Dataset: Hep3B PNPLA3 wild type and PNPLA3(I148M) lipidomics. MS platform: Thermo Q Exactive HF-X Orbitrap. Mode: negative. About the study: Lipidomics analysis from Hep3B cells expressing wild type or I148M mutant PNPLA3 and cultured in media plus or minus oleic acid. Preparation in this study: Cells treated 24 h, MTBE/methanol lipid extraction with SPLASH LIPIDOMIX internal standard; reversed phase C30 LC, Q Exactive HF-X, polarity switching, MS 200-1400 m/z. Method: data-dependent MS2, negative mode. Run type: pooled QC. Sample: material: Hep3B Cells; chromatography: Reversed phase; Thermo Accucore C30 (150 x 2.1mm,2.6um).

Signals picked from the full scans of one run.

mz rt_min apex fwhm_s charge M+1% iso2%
726.643 13.47 2.3e4 5 - - -
873.671 13.47 2.1e4 5 - - -
760.513 13.48 3.3e4 6 - - -
299.919 13.48 3.9e4 12 - - -
750.529 13.48 2.3e4 2 - - -
1354.828 13.49 6.6e4 6 - - -
1152.753 13.49 3.6e4 7 - - -
718.536 13.49 3.1e4 7 - - -
697.469 13.49 4.3e4 6 - - -
735.581 13.49 2.6e4 9 - - -
207.088 13.49 2.2e4 10 - - -
259.001 13.49 1.8e4 3 - - -
629.481 13.50 4.1e4 5 1 51 -
214.636 13.50 3.2e4 3 - - -
302.835 13.50 2.7e4 3 - - -
878.514 13.50 2.3e4 7 - - -
219.983 13.50 1.8e4 4 - - -
1353.825 13.51 8.9e4 7 - - -
1355.831 13.51 4.1e4 5 - - -
481.462 13.51 3.1e4 13 - - -
837.547 13.51 2.0e4 4 - - -
790.616 13.52 6.6e4 15 1 37 -
1030.704 13.52 5.7e4 6 - - -
905.623 13.52 3.0e4 3 - - -
308.998 13.52 2.6e4 5 - - -
868.607 13.52 2.3e4 3 - - -
1265.979 13.52 2.3e4 3 - - -
302.830 13.53 4.5e4 5 - - -
262.976 13.53 2.8e4 8 - - -
762.600 13.53 2.0e4 3 - - -
495.478 13.53 1.7e4 2 - - -
904.619 13.54 3.9e4 9 - - -
341.004 13.54 1.7e4 5 - - -
1031.708 13.54 3.1e4 8 - - -
704.523 13.55 6.1e4 5 - - -
829.581 13.56 1.9e4 4 - - -
747.566 13.56 2.5e4 1 - - -
233.930 13.56 1.6e4 2 - - -
723.485 13.57 5.5e4 6 1 45 -
219.983 13.57 2.1e4 3 - - -
760.513 13.57 2.6e4 4 - - -
786.529 13.57 2.0e4 2 - - -
840.574 13.57 2.9e4 6 - - -
954.566 13.57 2.6e4 4 - - -
705.526 13.57 2.0e4 5 - - -
906.623 13.58 4.8e4 10 - - -
655.496 13.58 6.6e4 6 - - -
384.935 13.58 2.9e4 17 - - -
297.153 13.58 1.5e4 1 - - -
1126.736 13.59 4.9e4 5 - - -
666.510 13.59 1.9e4 7 - - -
1067.675 13.59 2.6e4 2 - - -
674.512 13.60 3.0e4 3 - - -
293.176 13.60 2.9e4 14 - - -
912.595 13.60 1.8e4 2 - - -
211.097 13.60 1.6e4 2 - - -
656.500 13.61 2.8e4 8 - - -
907.627 13.61 2.7e4 8 - - -
859.618 13.61 2.4e4 1 - - -
339.200 13.61 2.2e4 9 - - -
1029.872 13.61 2.9e4 7 - - -
378.918 13.62 3.0e4 5 - - -
841.644 13.63 6.2e4 10 - - -
1251.793 13.63 3.9e4 5 1 76 -
485.000 13.63 3.8e4 22 - - -
899.582 13.63 2.9e4 2 - - -
887.582 13.63 3.0e4 8 - - -
313.078 13.63 1.7e4 2 - - -
915.597 13.64 1.1e5 5 1 64 -
862.556 13.64 2.5e4 2 - - -
747.616 13.64 2.3e4 3 - - -
762.566 13.64 1.2e5 15 1 49 -
816.568 13.64 3.7e4 4 - - -
842.647 13.64 3.5e4 18 - - -
687.520 13.65 4.1e4 6 - - -
1066.672 13.65 4.0e4 5 1 56 -
702.536 13.65 3.3e4 4 - - -
222.878 13.65 1.9e4 5 - - -
824.542 13.65 4.4e4 6 - - -
874.608 13.65 4.1e4 6 - - -
784.586 13.65 3.2e4 6 - - -
249.978 13.67 1.1e5 2 - - -
568.531 13.67 4.6e4 4 - - -
733.550 13.67 4.3e4 7 - - -
637.506 13.67 3.3e4 3 - - -
759.572 13.68 5.0e4 8 - - -
209.004 13.68 2.6e4 14 - - -
1465.895 13.69 4.8e4 3 - - -
214.631 13.70 5.5e4 5 - - -
905.534 13.70 4.9e4 4 - - -
762.383 13.70 3.1e4 4 - - -
1464.893 13.70 6.4e4 3 - - -
972.517 13.70 3.8e4 6 - - -
846.613 13.71 1.0e5 15 - - -
214.628 13.71 6.8e4 8 - - -
924.594 13.71 3.2e4 12 - - -
769.600 13.71 2.9e4 4 - - -
262.976 13.71 2.7e4 10 - - -
701.532 13.71 1.0e5 8 - - -
904.530 13.71 7.5e4 5 - - -
